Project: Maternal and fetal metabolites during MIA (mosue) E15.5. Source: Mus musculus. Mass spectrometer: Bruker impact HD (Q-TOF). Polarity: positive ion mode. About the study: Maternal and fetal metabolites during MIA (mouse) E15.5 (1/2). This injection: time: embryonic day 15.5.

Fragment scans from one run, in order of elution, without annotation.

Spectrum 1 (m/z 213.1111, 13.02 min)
{"peakList": [[213.1124,100],[130.0630,9]]}

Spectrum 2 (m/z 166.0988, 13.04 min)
{"peakList": [[166.0990,100],[124.0876,54],[125.0790,13],[80.9481,12],[79.0525,9],[148.0845,7],[150.0996,7],[149.0876,7],[83.0644,4]]}

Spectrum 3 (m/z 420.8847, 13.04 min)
{"peakList": [[216.9224,100],[226.9529,75],[80.9482,56],[158.9658,50],[82.9436,26],[90.9759,26],[419.0966,23],[352.8984,21],[250.8611,16],[212.2217,15],[286.8199,15],[220.9361,14],[419.2659,14],[383.2314,13],[104.0080,13],[252.9698,12],[357.2245,12],[363.9640,12],[138.9112,11],[266.0011,11],[345.1379,11],[257.0728,11],[354.9146,11],[156.9165,10],[217.9340,10],[216.8777,10],[131.0833,9],[184.8801,9]]}

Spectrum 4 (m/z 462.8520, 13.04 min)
{"peakList": [[226.9510,100],[90.9758,30],[158.9702,30],[140.0763,16],[259.0494,13],[82.9449,12],[123.0389,11],[407.0221,11],[252.8552,11],[280.8964,11],[461.2266,11],[287.0786,10],[325.0103,10],[232.9751,10],[354.9766,10],[82.9282,9],[178.9447,9],[256.8167,9],[267.9960,9],[294.9424,9],[324.8922,9],[343.9762,9],[244.8509,8],[197.0101,7],[340.9891,7],[406.1004,7],[348.1233,6],[80.9593,6]]}

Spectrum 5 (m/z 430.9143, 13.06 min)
{"peakList": [[226.9534,100],[158.9632,41],[429.3271,19],[90.9777,18],[428.2999,18],[354.3399,15],[184.8837,14],[226.9861,14],[108.9618,13],[240.8587,12],[303.1488,11],[388.7549,11],[196.8694,10],[220.9155,9],[390.2875,8],[178.9957,7],[373.2267,7],[382.7470,7],[362.8714,7],[163.0006,7],[186.9993,7],[313.0941,7],[365.0638,7],[104.9934,6],[233.2107,6],[362.9440,6],[186.8864,6],[200.8465,6]]}

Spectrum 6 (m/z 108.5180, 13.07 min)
{"peakList": [[99.5145,100]]}

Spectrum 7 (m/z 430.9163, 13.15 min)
{"peakList": [[226.9510,100],[158.9636,54],[261.0889,15],[346.9114,15],[222.8681,14],[370.1116,14],[429.3118,13],[306.1488,12],[398.2998,12],[206.8157,12],[248.9730,12],[252.8904,12],[364.8478,12],[90.9761,11],[132.9980,11],[230.8335,10],[298.9699,10],[362.9351,10],[209.8092,10],[344.9734,9],[177.0085,9],[373.2349,9],[134.9652,8],[82.9443,8],[428.3023,8],[204.0684,8],[209.0335,8],[231.1094,8]]}

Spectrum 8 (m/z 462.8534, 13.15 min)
{"peakList": [[226.9506,100],[158.9655,28],[90.9755,22],[80.9481,16],[96.9230,10],[107.9646,10],[324.1344,9],[189.0095,9],[294.9417,9],[326.1038,8],[196.8655,8],[254.0542,8],[228.9144,7],[418.9774,7],[168.0348,7],[421.1140,7],[117.9587,7],[162.9865,7],[325.3640,7],[397.0333,7],[221.0188,6],[251.8574,6],[392.9887,6],[184.8828,6],[82.9383,6],[366.9493,6],[296.8730,5],[244.9581,5]]}

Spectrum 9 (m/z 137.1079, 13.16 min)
{"peakList": [[137.1080,100],[114.0563,11],[80.9460,9],[117.9611,8],[116.9732,6],[96.9243,6]]}

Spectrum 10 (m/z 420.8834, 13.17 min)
{"peakList": [[226.9506,100],[216.9230,73],[80.9473,49],[90.9779,32],[82.9430,22],[250.8594,19],[296.1378,18],[190.9921,17],[228.0811,16],[218.9170,13],[167.9261,12],[214.9879,12],[344.7678,12],[232.9016,11],[212.8164,10],[302.9605,10],[148.9350,10],[158.9646,10],[359.2104,10],[190.9005,9],[191.9091,9],[244.8438,9],[287.8388,9],[354.0863,8],[85.0204,8],[208.8883,8],[419.3183,8],[184.8903,7]]}

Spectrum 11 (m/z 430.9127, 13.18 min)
{"peakList": [[226.9522,100],[90.9763,55],[158.9630,27],[138.9077,21],[206.8902,18],[135.0016,17],[227.9550,17],[362.9234,15],[420.2849,14],[203.0086,14],[269.9824,14],[343.9095,14],[414.0404,13],[429.3018,13],[107.9666,13],[248.9324,13],[428.7372,13],[220.8426,12],[191.9089,12],[225.9142,12],[393.0084,12],[171.0119,11],[176.9734,11],[216.9204,11],[319.3128,11],[162.9963,10],[218.9219,10],[185.8955,10]]}

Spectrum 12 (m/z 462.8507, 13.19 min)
{"peakList": [[226.9492,100],[158.9629,50],[90.9764,28],[298.9704,13],[261.1340,12],[184.8897,12],[394.7405,11],[417.2649,11],[222.9572,10],[375.2234,10],[80.9465,10],[256.1014,10],[368.8786,10],[130.0314,10],[190.0285,9],[227.9488,9],[461.1945,9],[276.9926,9],[287.1599,9],[396.7331,8],[460.4059,8],[386.2920,8],[362.7613,7],[392.8707,7],[418.9663,7],[399.2697,5],[418.9151,5]]}

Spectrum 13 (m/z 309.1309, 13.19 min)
{"peakList": [[309.1328,100],[80.9478,58],[140.8989,13],[242.8445,12],[247.9806,11],[82.9397,10],[179.0613,8],[138.8661,7],[125.9820,7],[223.0363,7],[307.1673,7],[98.9208,6],[243.9407,6],[267.0588,6],[190.9008,6],[289.1124,6],[163.8535,5],[184.8875,5]]}

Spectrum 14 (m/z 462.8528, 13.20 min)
{"peakList": [[226.9516,100],[158.9669,72],[90.9776,50],[392.7973,16],[260.9399,16],[394.7840,15],[170.0376,13],[132.9898,12],[424.8294,11],[270.9518,11],[366.8560,11],[283.1894,10],[126.0270,10],[270.9704,10],[327.8728,10],[113.1325,9],[294.9354,9],[329.1100,9],[268.9560,9],[391.9644,9],[423.0157,9],[80.9496,8],[135.0031,8],[242.9204,8],[266.8433,8],[335.1210,8],[384.0359,8],[394.8214,8]]}

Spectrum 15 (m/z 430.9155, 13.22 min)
{"peakList": [[226.9543,100],[90.9754,54],[158.9650,25],[216.9211,11],[80.9471,10],[429.3298,9],[318.8767,9],[196.8720,9],[295.9402,9],[258.0088,8],[428.3194,8],[320.9482,8],[342.8243,8],[345.9216,7],[375.3239,7],[197.0381,7],[294.8499,7],[184.8862,7],[238.9410,7],[266.8512,7],[140.8995,6],[177.0165,6],[295.1769,6],[386.7776,6],[365.0859,6],[366.9627,6],[147.0174,6],[286.9643,6]]}

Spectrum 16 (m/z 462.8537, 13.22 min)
{"peakList": [[226.9518,100],[158.9652,77],[90.9768,42],[449.8147,16],[417.0270,11],[226.9187,11],[227.9606,10],[326.8704,10],[260.9485,10],[170.0280,9],[162.9971,9],[208.8991,9],[173.0808,8],[235.0304,8],[238.9465,8],[423.0300,8],[91.9823,7],[379.1770,7],[161.0147,7],[166.0988,7],[421.1524,7],[137.0314,6],[295.1285,6],[296.8677,6],[419.7518,6],[351.8246,6],[424.9798,6],[270.9889,6]]}

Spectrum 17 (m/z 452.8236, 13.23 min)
{"peakList": [[216.9227,100],[80.9487,51],[90.9793,43],[158.9627,41],[226.9558,35],[218.9146,25],[450.1767,15],[252.8740,14],[328.9348,14],[383.2283,14],[196.8675,13],[451.1909,13],[148.9367,12],[98.1033,11],[190.8747,11],[184.8918,11],[206.0510,10],[282.9797,10],[384.9774,10],[396.0876,10],[435.1930,10],[80.9306,9],[198.8609,9],[216.8821,9],[308.7935,9],[342.8968,9],[302.8026,8],[351.1050,8]]}

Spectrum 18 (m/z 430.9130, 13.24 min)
{"peakList": [[226.9537,100],[158.9645,65],[429.3134,30],[216.9238,15],[361.0052,11],[145.9914,11],[232.9860,11],[428.3048,10],[252.8779,10],[320.3078,10],[283.9119,9],[90.9746,9],[162.9977,9],[228.9848,9],[366.1729,9],[429.2740,9],[260.9407,9],[362.9138,9],[330.1660,8],[387.7571,8],[196.8733,8],[227.9494,8],[294.9424,8],[428.9789,7],[286.8196,7],[300.9790,7],[304.9126,7],[428.2892,7]]}

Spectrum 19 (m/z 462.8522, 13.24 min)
{"peakList": [[226.9536,100],[158.9658,57],[90.9759,21],[216.9250,17],[82.9444,12],[445.2314,11],[162.9942,11],[190.9029,11],[328.0936,11],[200.8613,10],[362.2778,10],[267.0682,10],[156.0160,10],[324.9629,10],[175.0333,9],[274.1181,9],[298.9739,9],[421.0254,8],[232.8956,8],[418.7262,8],[189.0854,8],[223.1394,8],[208.8920,7],[251.9430,7],[461.2242,7],[80.9751,7],[170.0396,7],[238.9638,7]]}

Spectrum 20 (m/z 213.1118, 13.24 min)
{"peakList": [[213.1130,100],[171.0897,6],[147.0580,4],[195.1063,4]]}

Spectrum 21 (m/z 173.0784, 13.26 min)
{"peakList": [[173.0775,100],[133.0765,9],[131.0837,7],[132.9017,7],[141.0557,6]]}

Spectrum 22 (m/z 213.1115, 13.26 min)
{"peakList": [[213.1137,100],[131.0910,8],[197.0776,8],[198.0920,7],[160.0889,7],[172.0842,6],[172.0618,6],[132.0704,5]]}

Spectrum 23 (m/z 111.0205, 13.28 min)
{"peakList": [[97.0096,100],[88.0049,88],[106.0140,69],[78.9980,45]]}

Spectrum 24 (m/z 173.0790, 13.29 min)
{"peakList": [[173.0802,100],[90.9765,14],[131.0641,11],[104.9895,8],[101.0667,5],[113.1050,3]]}

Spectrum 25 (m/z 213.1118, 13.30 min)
{"peakList": [[130.0873,100],[196.1307,45],[172.0672,38],[121.0741,36],[131.0622,30]]}

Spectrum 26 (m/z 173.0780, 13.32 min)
{"peakList": [[173.0775,100],[90.9723,8],[130.0603,6],[132.9913,6],[131.0647,5],[85.0786,5]]}

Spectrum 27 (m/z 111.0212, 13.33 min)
{"peakList": [[97.0087,100],[98.0060,49],[84.0001,27],[107.0221,27],[79.0013,25],[96.0712,22],[101.0126,22],[109.0852,16],[88.0010,9]]}

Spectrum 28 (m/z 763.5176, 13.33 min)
{"peakList": [[101.0702,100],[226.9504,14],[216.9256,11],[229.0070,7],[102.0706,5],[430.9168,5],[590.8603,4],[557.0290,4],[80.9511,4],[626.0823,3],[276.0274,3],[594.6664,3],[148.9348,3],[594.9321,3],[184.0755,3],[643.4310,3],[318.9235,3],[348.8558,3],[354.8821,3],[257.1131,3],[368.8773,3],[427.8414,3],[217.0491,3],[390.8772,3],[556.8657,3],[217.9344,2],[195.0049,2],[216.8978,2]]}

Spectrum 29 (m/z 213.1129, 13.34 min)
{"peakList": [[213.1132,100],[168.0540,11]]}

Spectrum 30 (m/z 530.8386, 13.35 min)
{"peakList": [[226.9540,100],[158.9653,12],[206.8980,11],[218.9203,11],[135.0040,10],[162.9980,10],[296.8670,9],[426.9665,9],[442.8034,9],[80.9476,9],[190.0113,8],[274.7947,8],[347.0873,7],[464.7875,7],[357.0591,7],[191.8835,7],[254.8300,6],[295.0917,6],[348.0329,6],[216.9198,6],[399.0094,6],[258.8910,6],[298.9690,6],[90.9817,5],[82.9423,5],[315.9664,5],[344.8619,5],[356.0870,5]]}
